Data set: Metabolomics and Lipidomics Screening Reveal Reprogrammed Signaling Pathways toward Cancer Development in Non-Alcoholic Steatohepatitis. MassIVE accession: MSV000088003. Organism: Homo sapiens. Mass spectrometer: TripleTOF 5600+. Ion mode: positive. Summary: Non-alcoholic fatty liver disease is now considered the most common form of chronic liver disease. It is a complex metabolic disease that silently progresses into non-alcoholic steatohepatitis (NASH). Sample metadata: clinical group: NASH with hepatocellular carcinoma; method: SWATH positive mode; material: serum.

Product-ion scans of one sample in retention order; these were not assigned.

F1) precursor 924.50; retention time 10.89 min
901.4510 : 76 / 902.4107 : 41 /
902.5866 : 48 / 903.4008 : 47 /
903.5106 : 31 / 905.4877 : 100 /
908.5567 : 35 / 908.7940 : 40 /
913.5503 : 42 / 915.4202 : 46 /
916.4362 : 52 / 917.3795 : 31 /
918.4662 : 35 / 919.4723 : 31 /
920.4033 : 39 / 921.5077 : 36 /
922.0004 : 42 / 922.3550 : 34

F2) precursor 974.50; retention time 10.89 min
902.2516 : 49 / 952.4890 : 61 /
952.9272 : 56 / 953.4190 : 61 /
958.2112 : 54 / 960.4332 : 61 /
960.6182 : 52 / 961.4870 : 53 /
962.0913 : 43 / 964.4934 : 63 /
964.5989 : 85 / 964.8640 : 47 /
965.5291 : 73 / 967.3111 : 50 /
968.2834 : 44 / 970.4732 : 56 /
971.4485 : 62 / 972.5947 : 100

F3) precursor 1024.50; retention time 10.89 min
992.1081 : 44 / 1001.4858 : 52 /
1006.5913 : 54 / 1007.4591 : 69 /
1009.5641 : 56 / 1010.0728 : 43 /
1010.5929 : 64 / 1012.5892 : 100 /
1016.5468 : 68 / 1016.6219 : 62 /
1016.7789 : 54 / 1017.6191 : 74 /
1019.8990 : 56 / 1020.1312 : 45 /
1020.6451 : 42 / 1021.0833 : 42 /
1021.5112 : 54 / 1021.8414 : 48

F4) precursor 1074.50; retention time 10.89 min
1051.4587 : 34 / 1051.5386 : 31 /
1053.5690 : 100 / 1054.3798 : 31 /
1054.5752 : 56 / 1055.5571 : 38 /
1056.0975 : 34 / 1056.5807 : 48 /
1057.5326 : 28 / 1059.4464 : 31 /
1060.5674 : 38 / 1061.0054 : 37 /
1061.4811 : 44 / 1065.0823 : 35 /
1065.5880 : 30 / 1069.5946 : 35 /
1071.4464 : 54 / 1072.5232 : 30

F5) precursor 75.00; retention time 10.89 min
50.0156 : 3 / 51.0222 : 6 /
53.0018 : 11 / 53.0373 : 9 /
56.0477 : 5 / 57.0548 : 10 /
59.0499 : 100 / 60.0470 : 8 /
60.0820 : 6 / 61.0275 : 7 /
61.0418 : 8 / 65.0395 : 9 /
67.0540 : 4 / 69.0449 : 18 /
70.0648 : 15 / 72.0458 : 3 /
72.0798 : 8 / 73.0857 : 2

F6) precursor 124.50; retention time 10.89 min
55.0527 : 10 / 58.0644 : 54 /
59.0480 : 46 / 59.0694 : 15 /
65.0375 : 20 / 70.0646 : 12 /
72.0813 : 24 / 73.0624 : 25 /
77.0377 : 15 / 79.0542 : 14 /
91.0527 : 19 / 93.0653 : 15 /
95.0854 : 13 / 107.0694 : 11 /
108.0759 : 11 / 109.0721 : 12 /
118.0856 : 100 / 121.0276 : 22

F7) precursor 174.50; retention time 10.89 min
55.0543 : 32 / 59.0508 : 24 /
73.0643 : 51 / 83.0872 : 44 /
91.0538 : 24 / 107.0852 : 24 /
128.0617 : 26 / 133.0661 : 22 /
135.0451 : 36 / 135.1122 : 29 /
139.0763 : 23 / 149.0257 : 100 /
151.1132 : 27 / 161.0994 : 26 /
162.1149 : 83 / 170.0958 : 33 /
171.1063 : 44 / 172.1046 : 25

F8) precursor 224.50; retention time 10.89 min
73.0657 : 15 / 125.0142 : 37 /
145.1030 : 11 / 149.0237 : 55 /
159.0663 : 25 / 171.1016 : 16 /
197.1155 : 12 / 203.0622 : 100 /
204.0677 : 25 / 205.1561 : 33 /
207.0313 : 11 / 207.1680 : 12 /
209.1557 : 11 / 211.0978 : 11 /
215.1540 : 11 / 217.1120 : 13 /
219.1720 : 13 / 220.1796 : 13

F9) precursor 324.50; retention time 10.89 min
119.0851 : 4 / 171.1116 : 4 /
174.0930 : 4 / 175.0835 : 4 /
187.1215 : 9 / 201.0495 : 4 /
214.1100 : 5 / 215.1173 : 100 /
216.1196 : 15 / 241.0979 : 4 /
269.1269 : 10 / 283.1085 : 6 /
301.1320 : 11 / 309.1239 : 6 /
310.2001 : 7 / 315.1328 : 24 /
316.1374 : 5 / 317.1133 : 7

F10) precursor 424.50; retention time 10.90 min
133.0919 : 12 / 185.1167 : 17 /
215.1279 : 64 / 239.1686 : 10 /
321.2636 : 11 / 339.2691 : 22 /
341.0164 : 10 / 391.2362 : 21 /
401.1589 : 11 / 403.1723 : 18 /
409.2498 : 17 / 411.1918 : 10 /
412.2799 : 17 / 413.2766 : 14 /
414.3014 : 100 / 415.2993 : 39 /
417.1549 : 16 / 417.2110 : 15

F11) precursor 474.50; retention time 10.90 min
147.0650 : 25 / 341.0197 : 59 /
342.0190 : 23 / 345.1433 : 19 /
369.1249 : 18 / 414.3019 : 20 /
429.0936 : 54 / 430.0929 : 20 /
430.2987 : 18 / 431.0804 : 19 /
445.1255 : 75 / 446.1198 : 38 /
447.1232 : 23 / 454.2910 : 27 /
459.1726 : 18 / 461.1792 : 100 /
462.1805 : 23 / 463.2149 : 18

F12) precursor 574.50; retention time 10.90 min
177.1113 : 16 / 343.1628 : 35 /
344.1741 : 17 / 345.1788 : 33 /
454.2914 : 26 / 470.2602 : 100 /
471.2667 : 38 / 557.2509 : 17 /
558.3215 : 15 / 561.2607 : 26 /
563.2592 : 19 / 564.3671 : 15 /
565.2122 : 18 / 565.2584 : 21 /
566.3040 : 17 / 568.2410 : 18 /
569.2731 : 18 / 571.2650 : 14

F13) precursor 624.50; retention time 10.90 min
321.2594 : 6 / 339.2689 : 9 /
355.0690 : 12 / 414.2996 : 100 /
415.3026 : 28 / 416.3106 : 5 /
432.3103 : 42 / 433.3134 : 18 /
450.3212 : 20 / 451.3270 : 7 /
472.2995 : 6 / 590.3247 : 10 /
608.3423 : 12 / 610.1812 : 15 /
611.1855 : 10 / 612.1745 : 9 /
613.1919 : 5 / 619.2482 : 4

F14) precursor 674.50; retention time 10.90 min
204.0849 : 15 / 412.2921 : 11 /
430.2975 : 17 / 448.3012 : 26 /
449.3089 : 8 / 464.2878 : 15 /
466.3113 : 19 / 488.2805 : 12 /
642.3509 : 25 / 643.3514 : 12 /
651.3254 : 14 / 653.3162 : 8 /
657.3551 : 9 / 659.3729 : 12 /
660.3768 : 7 / 664.3151 : 100 /
665.3194 : 44 / 666.3221 : 21

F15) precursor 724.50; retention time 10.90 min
687.2042 : 36 / 701.3652 : 48 /
702.2681 : 92 / 703.2898 : 66 /
704.2778 : 43 / 706.3592 : 36 /
708.2767 : 36 / 709.3159 : 58 /
710.3002 : 35 / 713.3293 : 79 /
714.3176 : 70 / 715.3337 : 31 /
717.3481 : 48 / 718.2698 : 35 /
719.2310 : 55 / 720.4494 : 100 /
721.3138 : 33 / 721.4498 : 40

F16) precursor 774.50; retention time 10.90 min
724.2458 : 98 / 752.4307 : 60 /
752.8177 : 65 / 753.3343 : 93 /
754.3643 : 54 / 756.2892 : 46 /
757.3613 : 100 / 758.2201 : 76 /
758.3691 : 46 / 759.2288 : 78 /
760.4454 : 44 / 762.3498 : 47 /
764.4417 : 66 / 765.2991 : 46 /
768.2736 : 44 / 768.4483 : 44 /
769.3759 : 46 / 771.2988 : 44

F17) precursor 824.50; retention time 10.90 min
789.4216 : 43 / 801.3740 : 84 /
802.3630 : 45 / 803.4168 : 71 /
804.4353 : 100 / 805.4706 : 57 /
807.3615 : 54 / 808.3885 : 66 /
809.4264 : 52 / 811.3796 : 54 /
813.3509 : 94 / 813.4164 : 72 /
815.2988 : 43 / 815.4236 : 63 /
816.5169 : 56 / 817.4131 : 69 /
818.4315 : 69 / 822.4234 : 54

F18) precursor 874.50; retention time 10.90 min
851.3546 : 54 / 851.5655 : 65 /
853.4040 : 62 / 855.3709 : 89 /
856.2872 : 60 / 857.4055 : 72 /
858.2952 : 52 / 858.4898 : 75 /
860.5662 : 74 / 860.7195 : 55 /
861.4432 : 68 / 862.4426 : 77 /
863.8131 : 60 / 864.4095 : 100 /
868.5181 : 65 / 870.4328 : 52 /
871.3928 : 95 / 872.4251 : 60

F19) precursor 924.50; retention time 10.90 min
901.4199 : 39 / 905.4730 : 100 /
906.2519 : 43 / 906.4819 : 80 /
908.5373 : 50 / 909.4275 : 59 /
909.8948 : 44 / 910.3358 : 59 /
913.4779 : 43 / 914.4375 : 43 /
915.8600 : 50 / 916.4481 : 52 /
916.5176 : 54 / 917.4939 : 45 /
919.4050 : 47 / 921.3654 : 39 /
922.5208 : 47 / 924.4905 : 43

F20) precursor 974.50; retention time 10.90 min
950.5074 : 100 / 951.4397 : 65 /
951.5084 : 60 / 955.5574 : 52 /
956.5895 : 41 / 958.9269 : 41 /
959.4425 : 60 / 963.0848 : 41 /
963.3533 : 51 / 963.5069 : 54 /
964.3460 : 35 / 964.4845 : 45 /
965.5258 : 59 / 966.4811 : 48 /
966.5420 : 80 / 967.4071 : 37 /
971.4167 : 47 / 972.5879 : 61

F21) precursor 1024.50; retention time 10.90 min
1001.4929 : 59 / 1001.5779 : 63 /
1005.0545 : 61 / 1005.9552 : 45 /
1006.3255 : 54 / 1007.9808 : 45 /
1009.5231 : 70 / 1011.6338 : 54 /
1012.4964 : 63 / 1014.0080 : 59 /
1016.6198 : 100 / 1017.5038 : 100 /
1019.6381 : 59 / 1019.8806 : 64 /
1020.1182 : 43 / 1020.3715 : 50 /
1021.5732 : 62 / 1022.1146 : 55

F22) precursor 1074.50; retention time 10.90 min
1051.5372 : 83 / 1052.3951 : 62 /
1053.5808 : 77 / 1054.5890 : 93 /
1055.6234 : 100 / 1056.5568 : 81 /
1057.5463 : 50 / 1060.5027 : 58 /
1061.3391 : 57 / 1061.5319 : 46 /
1061.5958 : 70 / 1062.4879 : 55 /
1064.4094 : 77 / 1065.4658 : 57 /
1067.5620 : 77 / 1068.5366 : 65 /
1068.8557 : 48 / 1072.6504 : 53

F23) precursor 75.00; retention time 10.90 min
53.0002 : 13 / 53.0362 : 12 /
54.0343 : 4 / 55.0511 : 4 /
56.0447 : 3 / 59.0467 : 100 /
60.0471 : 5 / 61.0284 : 11 /
61.0378 : 10 / 68.0492 : 8 /
69.0418 : 2 / 72.0425 : 5 /
72.0759 : 8

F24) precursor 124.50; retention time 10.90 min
56.0513 : 11 / 58.0653 : 52 /
59.0487 : 38 / 59.0719 : 17 /
65.0392 : 24 / 70.0643 : 15 /
71.0493 : 12 / 72.0796 : 28 /
73.0638 : 37 / 77.0397 : 14 /
91.0544 : 17 / 92.0533 : 14 /
93.0604 : 15 / 108.0772 : 16 /
109.0632 : 17 / 118.0858 : 100 /
120.0817 : 15 / 121.0276 : 31

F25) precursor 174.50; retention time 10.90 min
55.0543 : 42 / 73.0636 : 33 /
84.9565 : 33 / 91.0530 : 44 /
93.0649 : 35 / 130.0656 : 34 /
133.0992 : 42 / 135.1014 : 34 /
139.0733 : 37 / 149.0252 : 100 /
157.0960 : 35 / 158.0991 : 47 /
162.1125 : 89 / 163.0381 : 48 /
163.1239 : 42 / 170.0922 : 43 /
171.1015 : 74 / 171.1472 : 37

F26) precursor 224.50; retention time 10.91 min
125.0137 : 42 / 129.0676 : 18 /
133.1016 : 14 / 145.0971 : 20 /
149.0217 : 62 / 150.0252 : 14 /
159.0627 : 21 / 165.0560 : 12 /
171.1005 : 22 / 177.1270 : 15 /
203.0607 : 100 / 204.0652 : 12 /
205.1576 : 74 / 207.1674 : 20 /
217.1098 : 15 / 219.1746 : 14 /
220.1804 : 17 / 222.1144 : 17

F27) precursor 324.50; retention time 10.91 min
131.0793 : 6 / 187.1219 : 8 /
213.0982 : 7 / 215.0256 : 6 /
215.1177 : 100 / 216.1220 : 15 /
241.0946 : 7 / 255.1168 : 9 /
269.1297 : 17 / 279.1499 : 6 /
283.1124 : 13 / 301.1490 : 14 /
307.0823 : 5 / 310.1983 : 11 /
313.2178 : 6 / 315.1330 : 33 /
317.1145 : 9 / 319.1051 : 6

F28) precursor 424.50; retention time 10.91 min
185.1208 : 8 / 207.0320 : 8 /
215.1273 : 32 / 221.0849 : 7 /
295.1007 : 9 / 321.2621 : 15 /
339.2679 : 24 / 340.2780 : 8 /
341.0221 : 6 / 391.2393 : 9 /
401.1873 : 11 / 409.1870 : 8 /
412.2858 : 12 / 414.2997 : 100 /
415.2991 : 30 / 416.3069 : 8 /
417.1558 : 17 / 418.1500 : 8

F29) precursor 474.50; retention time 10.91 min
221.0807 : 20 / 295.1027 : 23 /
341.0191 : 57 / 342.0228 : 21 /
345.1404 : 22 / 369.1211 : 25 /
429.0859 : 47 / 430.0879 : 24 /
445.1227 : 100 / 446.1262 : 40 /
447.1206 : 29 / 451.1918 : 26 /
459.1761 : 23 / 460.2510 : 21 /
461.1766 : 65 / 462.1578 : 40 /
463.1726 : 27 / 466.3194 : 30

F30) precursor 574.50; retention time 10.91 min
133.0877 : 17 / 343.1669 : 28 /
345.1797 : 18 / 391.1521 : 16 /
469.2537 : 25 / 470.2668 : 100 /
471.2714 : 27 / 551.2342 : 29 /
552.2665 : 20 / 554.3120 : 21 /
555.2667 : 23 / 561.2491 : 28 /
562.3575 : 20 / 563.2663 : 19 /
565.2652 : 31 / 567.1870 : 42 /
569.3034 : 30 / 570.2480 : 36

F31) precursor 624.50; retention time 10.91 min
339.2737 : 9 / 355.0728 : 15 /
414.3031 : 100 / 415.3049 : 33 /
416.3088 : 4 / 432.3129 : 41 /
433.3151 : 13 / 450.3239 : 24 /
451.3290 : 6 / 472.3009 : 12 /
590.3360 : 6 / 608.3432 : 12 /
609.3452 : 6 / 610.1859 : 16 /
611.1916 : 16 / 612.1821 : 11 /
613.1940 : 6 / 619.2454 : 6

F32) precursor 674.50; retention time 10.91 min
204.0875 : 10 / 412.2839 : 7 /
430.2936 : 16 / 448.3083 : 12 /
464.2917 : 9 / 466.3124 : 11 /
488.2850 : 12 / 642.3505 : 19 /
649.2427 : 6 / 653.3227 : 7 /
659.3778 : 9 / 660.3905 : 7 /
664.3120 : 100 / 665.3181 : 40 /
666.3115 : 19 / 667.2995 : 13 /
669.3132 : 11 / 671.3023 : 7

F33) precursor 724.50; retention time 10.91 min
687.2042 : 47 / 701.3772 : 36 /
702.2651 : 90 / 703.2744 : 58 /
704.2685 : 45 / 705.2891 : 39 /
707.3127 : 42 / 708.4260 : 59 /
709.3024 : 92 / 711.2917 : 34 /
712.3402 : 35 / 713.3286 : 38 /
714.3246 : 51 / 718.2617 : 48 /
719.2302 : 100 / 720.2675 : 37 /
720.4261 : 99 / 721.4473 : 43

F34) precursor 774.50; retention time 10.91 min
751.4071 : 30 / 752.2673 : 65 /
752.3484 : 29 / 752.4684 : 29 /
753.3131 : 38 / 753.3643 : 39 /
753.4714 : 29 / 755.3171 : 42 /
757.3543 : 45 / 758.2282 : 73 /
758.4071 : 33 / 759.2455 : 100 /
761.4031 : 55 / 763.3116 : 62 /
765.3406 : 38 / 767.3634 : 56 /
769.3359 : 43 / 772.3307 : 36

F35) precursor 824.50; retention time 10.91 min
801.3400 : 32 / 801.3893 : 75 /
802.2838 : 33 / 802.4109 : 55 /
804.4338 : 100 / 808.3930 : 50 /
809.3898 : 61 / 811.3433 : 35 /
812.4894 : 42 / 813.4939 : 36 /
814.3754 : 49 / 815.3172 : 32 /
815.4069 : 60 / 816.6893 : 36 /
817.4318 : 39 / 818.4394 : 50 /
819.2950 : 31 / 821.3386 : 32

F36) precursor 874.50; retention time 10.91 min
852.3737 : 40 / 853.4473 : 41 /
853.5197 : 38 / 855.4232 : 46 /
856.3493 : 48 / 856.5376 : 70 /
857.4330 : 49 / 860.4400 : 47 /
861.3457 : 37 / 861.4299 : 59 /
862.4597 : 37 / 864.5131 : 40 /
866.4329 : 54 / 868.5172 : 35 /
869.4335 : 100 / 870.3721 : 75 /
871.4333 : 65 / 872.4137 : 38

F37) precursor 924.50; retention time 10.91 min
900.5506 : 55 / 901.4110 : 81 /
903.4130 : 72 / 904.3469 : 51 /
904.5193 : 70 / 905.4612 : 83 /
905.5110 : 53 / 906.4794 : 100 /
907.4261 : 60 / 908.4457 : 53 /
909.4537 : 68 / 910.4824 : 72 /
915.4357 : 73 / 918.5134 : 66 /
919.4948 : 92 / 921.4630 : 67 /
921.5113 : 64 / 922.4839 : 69

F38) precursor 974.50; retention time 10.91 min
940.1157 : 46 / 951.4751 : 71 /
952.5443 : 100 / 955.4275 : 60 /
956.4260 : 46 / 956.5619 : 48 /
959.5560 : 46 / 964.3489 : 70 /
964.6085 : 62 / 965.4871 : 91 /
965.5288 : 56 / 966.4929 : 73 /
967.5652 : 58 / 968.3798 : 63 /
968.5265 : 50 / 971.3512 : 49 /
972.5675 : 94 / 974.4919 : 52

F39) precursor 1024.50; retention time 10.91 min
1002.4480 : 55 / 1004.5236 : 33 /
1004.8804 : 38 / 1005.4764 : 38 /
1007.4872 : 30 / 1009.5192 : 62 /
1010.5953 : 35 / 1011.4485 : 33 /
1013.0809 : 33 / 1013.8641 : 30 /
1014.4819 : 28 / 1015.4456 : 33 /
1016.6206 : 93 / 1018.4438 : 32 /
1020.1259 : 33 / 1021.5367 : 100 /
1022.5705 : 33 / 1022.7719 : 33

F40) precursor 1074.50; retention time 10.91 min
1051.5807 : 39 / 1053.5865 : 81 /
1054.5801 : 67 / 1055.4739 : 59 /
1057.4446 : 41 / 1058.9058 : 39 /
1060.6444 : 100 / 1061.5192 : 41 /
1061.6736 : 41 / 1063.5062 : 52 /
1063.8165 : 44 / 1065.3757 : 48 /
1065.5870 : 48 / 1067.5431 : 54 /
1068.5004 : 39 / 1068.9679 : 55 /
1070.5109 : 47 / 1071.7083 : 50

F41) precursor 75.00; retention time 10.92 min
50.0130 : 7 / 51.0214 : 6 /
52.0319 : 4 / 53.0005 : 19 /
53.0362 : 11 / 55.0406 : 4 /
55.0532 : 4 / 58.0280 : 7 /
59.0494 : 100 / 60.0861 : 10 /
61.0287 : 20 / 65.0357 : 20 /
67.0498 : 6 / 69.0440 : 7 /
72.0794 : 13

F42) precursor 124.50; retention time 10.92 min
55.0551 : 14 / 58.0665 : 58 /
59.0491 : 60 / 59.0722 : 19 /
65.0392 : 20 / 67.0513 : 14 /
70.0662 : 19 / 72.0819 : 17 /
73.0652 : 21 / 79.0527 : 13 /
91.0561 : 19 / 107.0751 : 33 /
108.0816 : 16 / 109.0102 : 16 /
116.0693 : 14 / 118.0861 : 100 /
119.0881 : 14 / 121.0299 : 18

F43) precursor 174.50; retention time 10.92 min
55.0536 : 45 / 69.0707 : 28 /
73.0652 : 34 / 83.0863 : 29 /
84.9590 : 29 / 93.0681 : 27 /
105.0696 : 35 / 111.0805 : 34 /
121.0288 : 30 / 133.0639 : 33 /
135.0443 : 34 / 135.1027 : 32 /
149.0237 : 100 / 157.0928 : 33 /
162.1129 : 52 / 163.0378 : 38 /
171.1018 : 54 / 171.1478 : 27

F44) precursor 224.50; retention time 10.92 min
69.0690 : 15 / 73.0648 : 16 /
91.0536 : 15 / 111.1166 : 16 /
125.0157 : 34 / 129.0634 : 16 /
133.1005 : 15 / 143.0589 : 15 /
145.0993 : 15 / 149.0231 : 61 /
159.0664 : 19 / 165.0557 : 18 /
171.1029 : 28 / 203.0613 : 100 /
205.1579 : 85 / 217.1711 : 16 /
219.1697 : 17 / 220.1824 : 25

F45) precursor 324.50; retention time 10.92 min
112.8921 : 6 / 174.0896 : 4 /
177.1107 : 5 / 187.1228 : 9 /
200.0916 : 6 / 215.1163 : 100 /
216.1166 : 17 / 247.1448 : 5 /
255.1090 : 6 / 269.1266 : 8 /
287.1322 : 5 / 291.1921 : 4 /
301.1310 : 11 / 309.0908 : 4 /
310.1980 : 8 / 315.1304 : 22 /
316.1322 : 7 / 317.1235 : 6

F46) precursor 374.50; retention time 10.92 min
129.0547 : 22 / 147.0704 : 28 /
149.0242 : 100 / 249.1827 : 21 /
250.9731 : 18 / 267.0018 : 49 /
281.0494 : 20 / 333.2031 : 20 /
351.2385 : 19 / 355.0727 : 62 /
355.1208 : 22 / 356.0731 : 35 /
357.0661 : 35 / 361.1666 : 20 /
365.1688 : 36 / 368.2317 : 22 /
371.1034 : 51 / 372.1064 : 26

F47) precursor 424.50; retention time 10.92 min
185.1159 : 11 / 187.1432 : 8 /
215.1249 : 40 / 221.0802 : 10 /
295.1064 : 9 / 321.2523 : 10 /
339.2696 : 13 / 391.2318 : 8 /
401.1720 : 11 / 402.1726 : 10 /
403.1683 : 13 / 409.2080 : 18 /
410.2360 : 11 / 411.2150 : 14 /
412.2803 : 13 / 414.3014 : 100 /
415.3035 : 25 / 417.1539 : 15

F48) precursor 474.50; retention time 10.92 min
147.0648 : 22 / 341.0154 : 99 /
342.0108 : 37 / 343.0160 : 20 /
369.1137 : 22 / 412.2814 : 37 /
429.0843 : 71 / 430.0849 : 21 /
431.0895 : 20 / 445.1169 : 100 /
446.1161 : 45 / 447.1243 : 21 /
453.2041 : 23 / 460.1754 : 22 /
461.1730 : 82 / 462.1631 : 35 /
462.2641 : 21 / 468.2333 : 26

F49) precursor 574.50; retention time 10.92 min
133.0854 : 19 / 343.1624 : 31 /
344.1737 : 17 / 345.1844 : 25 /
375.1788 : 24 / 391.1533 : 46 /
470.2625 : 81 / 471.2743 : 16 /
551.2340 : 33 / 556.3075 : 16 /
563.2583 : 17 / 564.3649 : 20 /
565.2453 : 22 / 567.1869 : 100 /
568.1975 : 40 / 569.2172 : 25 /
569.2984 : 16 / 571.2380 : 16

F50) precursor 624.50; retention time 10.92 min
339.2662 : 12 / 355.0681 : 16 /
414.3004 : 100 / 415.3046 : 28 /
416.3080 : 6 / 432.3112 : 43 /
433.3125 : 16 / 450.3207 : 19 /
451.3259 : 8 / 472.3027 : 7 /
590.3312 : 12 / 606.1863 : 6 /
608.3439 : 12 / 609.3285 : 13 /
610.1826 : 17 / 611.1890 : 17 /
612.1844 : 11 / 613.3401 : 9

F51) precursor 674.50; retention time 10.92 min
204.0850 : 8 / 412.2833 : 8 /
430.2909 : 13 / 448.3015 : 17 /
466.3115 : 11 / 488.2718 : 12 /
642.3411 : 10 / 649.2515 : 9 /
651.3290 : 13 / 653.3303 : 15 /
654.3267 : 9 / 659.3763 : 11 /
663.3174 : 8 / 664.3100 : 100 /
665.3081 : 48 / 666.3113 : 25 /
667.3079 : 10 / 669.3054 : 10

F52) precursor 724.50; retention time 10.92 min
480.2729 : 39 / 498.2794 : 45 /
687.2058 : 89 / 688.2035 : 36 /
691.3991 : 42 / 701.3566 : 61 /
702.2633 : 94 / 703.2664 : 90 /
703.4293 : 36 / 705.2578 : 39 /
706.4119 : 39 / 709.2737 : 47 /
710.3213 : 40 / 711.2971 : 42 /
712.3004 : 37 / 713.3240 : 72 /
719.2222 : 100 / 720.4354 : 74

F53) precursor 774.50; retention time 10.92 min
724.2482 : 44 / 746.3871 : 40 /
752.2766 : 40 / 752.3691 : 40 /
753.3221 : 46 / 754.3596 : 46 /
755.3381 : 53 / 757.3897 : 43 /
758.2152 : 85 / 758.3574 : 38 /
759.2372 : 75 / 760.2203 : 100 /
761.3765 : 40 / 762.4081 : 40 /
763.3694 : 39 / 764.3721 : 38 /
765.3564 : 45 / 771.3841 : 60

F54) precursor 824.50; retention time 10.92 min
801.3059 : 46 / 801.3697 : 46 /
804.3816 : 50 / 804.4506 : 100 /
805.4550 : 52 / 806.4335 : 69 /
808.4738 : 62 / 809.3788 : 41 /
812.3836 : 39 / 814.3765 : 40 /
815.3517 : 75 / 816.1492 : 50 /
817.3243 : 54 / 817.4225 : 57 /
818.4461 : 71 / 819.2962 : 44 /
820.6482 : 46 / 821.2794 : 46

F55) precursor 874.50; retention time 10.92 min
851.4310 : 60 / 852.2045 : 60 /
852.3928 : 82 / 853.3867 : 85 /
853.4785 : 55 / 854.0347 : 60 /
855.4265 : 66 / 855.5245 : 74 /
858.3746 : 69 / 859.3933 : 94 /
861.4224 : 75 / 861.4748 : 66 /
862.0430 : 58 / 862.4537 : 94 /
863.3397 : 78 / 866.4767 : 55 /
869.4182 : 100 / 870.4185 : 72

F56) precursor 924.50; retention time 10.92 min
901.4572 : 62 / 902.4067 : 83 /
903.4233 : 70 / 905.4532 : 61 /
905.5085 : 49 / 906.5021 : 87 /
907.2383 : 62 / 907.4615 : 100 /
910.3172 : 51 / 912.5682 : 55 /
914.3279 : 45 / 915.9038 : 45 /
916.2953 : 50 / 917.1664 : 46 /
917.4539 : 74 / 919.4644 : 48 /
921.5076 : 83 / 922.5105 : 70

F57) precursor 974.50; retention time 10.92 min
951.9044 : 50 / 952.4686 : 42 /
955.5667 : 45 / 956.5493 : 45 /
959.4412 : 58 / 960.4605 : 100 /
961.4904 : 40 / 962.1482 : 40 /
963.5049 : 40 / 963.9720 : 43 /
964.5276 : 80 / 965.0835 : 40 /
965.4407 : 65 / 965.5285 : 38 /
968.1030 : 46 / 970.5803 : 42 /
972.3606 : 64 / 972.5787 : 84

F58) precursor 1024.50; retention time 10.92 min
985.4178 : 39 / 1002.3875 : 41 /
1005.2974 : 48 / 1006.2134 : 56 /
1007.4279 : 52 / 1009.1853 : 36 /
1010.5847 : 85 / 1011.4692 : 46 /
1012.5002 : 38 / 1014.0890 : 50 /
1016.1396 : 52 / 1016.6186 : 100 /
1017.6378 : 58 / 1018.1045 : 56 /
1019.5580 : 38 / 1020.3889 : 42 /
1021.6152 : 44 / 1022.5621 : 62

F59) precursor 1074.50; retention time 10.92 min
1051.1680 : 43 / 1051.3595 : 89 /
1053.5947 : 100 / 1054.5876 : 51 /
1055.5265 : 42 / 1056.3401 : 40 /
1058.1538 : 40 / 1059.1079 : 71 /
1059.7583 : 49 / 1060.6544 : 85 /
1061.4963 : 36 / 1061.6223 : 55 /
1062.5093 : 84 / 1064.5519 : 35 /
1064.6418 : 38 / 1065.6216 : 40 /
1070.5656 : 46 / 1071.4435 : 46

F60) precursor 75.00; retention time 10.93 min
51.0228 : 4 / 53.0025 : 13 /
53.0378 : 5 / 55.0536 : 5 /
57.0622 : 4 / 58.0629 : 4 /
59.0488 : 100 / 60.0518 : 12 /
60.0786 : 5 / 61.0326 : 22 /
67.0534 : 4 / 69.0432 : 15 /
70.0659 : 5 / 71.0465 : 9 /
72.0437 : 6 / 72.0792 : 6 /
73.0651 : 3 / 73.0833 : 2

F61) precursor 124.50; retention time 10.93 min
55.0548 : 16 / 58.0657 : 24 /
59.0495 : 40 / 59.0723 : 11 /
65.0385 : 20 / 70.0660 : 22 /
72.0802 : 22 / 73.0655 : 32 /
77.0383 : 23 / 79.0531 : 14 /
91.0555 : 18 / 93.0593 : 19 /
103.0537 : 12 / 106.0679 : 12 /
107.0733 : 20 / 118.0860 : 100 /
121.0283 : 27 / 122.0920 : 12

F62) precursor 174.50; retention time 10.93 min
55.0541 : 46 / 67.0537 : 46 /
79.0528 : 33 / 91.0542 : 37 /
105.0691 : 39 / 107.0866 : 41 /
111.0793 : 32 / 115.0541 : 38 /
130.0705 : 33 / 131.0853 : 39 /
133.0623 : 32 / 135.0423 : 36 /
149.0236 : 100 / 157.0923 : 40 /
162.1144 : 59 / 163.0417 : 35 /
170.0996 : 33 / 171.1008 : 40

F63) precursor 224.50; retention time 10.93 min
125.0127 : 30 / 129.0663 : 18 /
131.0874 : 15 / 133.0996 : 14 /
143.0603 : 22 / 149.0224 : 59 /
159.0659 : 24 / 165.0558 : 15 /
171.0990 : 21 / 203.0616 : 100 /
204.0681 : 18 / 205.1592 : 70 /
206.1617 : 18 / 207.1705 : 17 /
217.1022 : 22 / 219.1728 : 26 /
220.1813 : 23 / 222.1122 : 14

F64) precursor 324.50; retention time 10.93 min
112.8949 : 6 / 131.0764 : 6 /
181.1010 : 5 / 187.1239 : 9 /
201.0979 : 6 / 214.1072 : 7 /
215.1178 : 100 / 216.1223 : 23 /
227.1170 : 6 / 269.1308 : 7 /
283.1101 : 9 / 287.1399 : 6 /
301.1241 : 13 / 301.1524 : 8 /
305.0944 : 5 / 309.1107 : 6 /
310.2034 : 12 / 315.1345 : 27

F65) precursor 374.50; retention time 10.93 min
112.8939 : 22 / 149.0225 : 65 /
215.1201 : 20 / 238.1083 : 17 /
266.9984 : 37 / 281.0480 : 16 /
299.1645 : 16 / 355.0693 : 100 /
356.0734 : 26 / 356.2886 : 19 /
357.0700 : 26 / 361.1974 : 17 /
365.1628 : 22 / 369.1312 : 24 /
369.1986 : 25 / 371.0987 : 59 /
371.2206 : 25 / 372.0990 : 23

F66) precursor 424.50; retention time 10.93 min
112.8950 : 9 / 171.1054 : 7 /
215.1275 : 56 / 221.0822 : 12 /
238.1511 : 7 / 259.1582 : 11 /
339.2665 : 13 / 347.2076 : 7 /
391.2361 : 11 / 401.1894 : 12 /
403.1783 : 8 / 408.2190 : 9 /
411.2323 : 11 / 412.2868 : 18 /
414.2991 : 100 / 415.3035 : 21 /
417.2274 : 10 / 418.1614 : 8

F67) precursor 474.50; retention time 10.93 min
221.0854 : 32 / 341.0183 : 100 /
342.0232 : 38 / 343.0202 : 23 /
345.1486 : 21 / 369.1211 : 24 /
429.0879 : 82 / 430.0956 : 35 /
431.0916 : 22 / 445.1216 : 95 /
446.1180 : 37 / 447.1191 : 36 /
453.2174 : 25 / 461.1811 : 77 /
462.1802 : 30 / 462.2650 : 25 /
463.1689 : 30 / 468.2164 : 30

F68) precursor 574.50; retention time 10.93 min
133.0841 : 15 / 343.1620 : 12 /
344.1765 : 13 / 375.1779 : 34 /
391.1490 : 22 / 454.2906 : 15 /
470.2666 : 53 / 471.2745 : 18 /
551.1983 : 28 / 552.2051 : 12 /
564.3591 : 19 / 565.2708 : 21 /
566.3563 : 11 / 567.1821 : 100 /
568.1884 : 31 / 569.1939 : 20 /
570.1786 : 14 / 571.2166 : 14

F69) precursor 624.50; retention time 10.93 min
339.2683 : 9 / 355.0697 : 16 /
414.3004 : 100 / 415.3026 : 30 /
416.3071 : 8 / 432.3087 : 43 /
433.3128 : 17 / 450.3223 : 21 /
451.3257 : 9 / 472.3003 : 13 /
590.3288 : 12 / 591.3384 : 8 /
603.2740 : 8 / 608.3434 : 9 /
610.1815 : 24 / 611.1815 : 21 /
612.1822 : 17 / 613.1909 : 8

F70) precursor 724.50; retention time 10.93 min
462.2750 : 34 / 526.2296 : 23 /
687.2081 : 52 / 702.2786 : 68 /
703.2822 : 79 / 706.4005 : 33 /
709.3046 : 28 / 711.3243 : 25 /
713.3461 : 48 / 714.3040 : 31 /
715.3018 : 40 / 716.4146 : 27 /
719.2435 : 100 / 720.2474 : 35 /
720.4222 : 51 / 721.2503 : 27 /
721.3064 : 27 / 721.4260 : 29

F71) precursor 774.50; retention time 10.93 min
752.2899 : 78 / 753.2562 : 47 /
754.3492 : 58 / 755.3471 : 100 /
756.3504 : 47 / 757.3645 : 77 /
758.2292 : 80 / 759.2321 : 60 /
761.3966 : 62 / 762.2676 : 49 /
762.4094 : 60 / 763.3610 : 55 /
764.4349 : 77 / 765.3443 : 66 /
767.3624 : 48 / 768.2365 : 53 /
769.3800 : 64 / 771.3809 : 62

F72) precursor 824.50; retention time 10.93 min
801.3938 : 65 / 802.4191 : 58 /
804.4370 : 92 / 806.4774 : 75 /
807.3087 : 71 / 808.5020 : 82 /
810.3239 : 56 / 811.3806 : 71 /
812.3621 : 87 / 813.3668 : 78 /
813.4387 : 88 / 814.1539 : 71 /
815.4033 : 100 / 816.3716 : 76 /
816.4990 : 64 / 817.4597 : 73 /
818.4785 : 74 / 822.4540 : 61

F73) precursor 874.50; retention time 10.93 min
850.4667 : 39 / 853.4084 : 60 /
855.3887 : 41 / 856.1617 : 41 /
857.3831 : 90 / 858.4316 : 60 /
859.4310 : 50 / 860.4267 : 36 /
860.9442 : 41 / 861.4602 : 49 /
863.4735 : 38 / 866.4344 : 38 /
868.4713 : 34 / 869.2836 : 34 /
869.4235 : 100 / 870.4313 : 39 /
871.3867 : 58 / 872.3945 : 49

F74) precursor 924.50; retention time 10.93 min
900.4917 : 48 / 903.3362 : 48 /
905.3653 : 75 / 905.4703 : 90 /
906.2917 : 46 / 907.3457 : 46 /
907.9530 : 46 / 908.7947 : 46 /
909.3334 : 68 / 910.5433 : 58 /
913.3812 : 90 / 913.5229 : 53 /
914.3597 : 51 / 915.4284 : 48 /
915.5690 : 46 / 919.4980 : 51 /
921.4893 : 100 / 922.5046 : 66
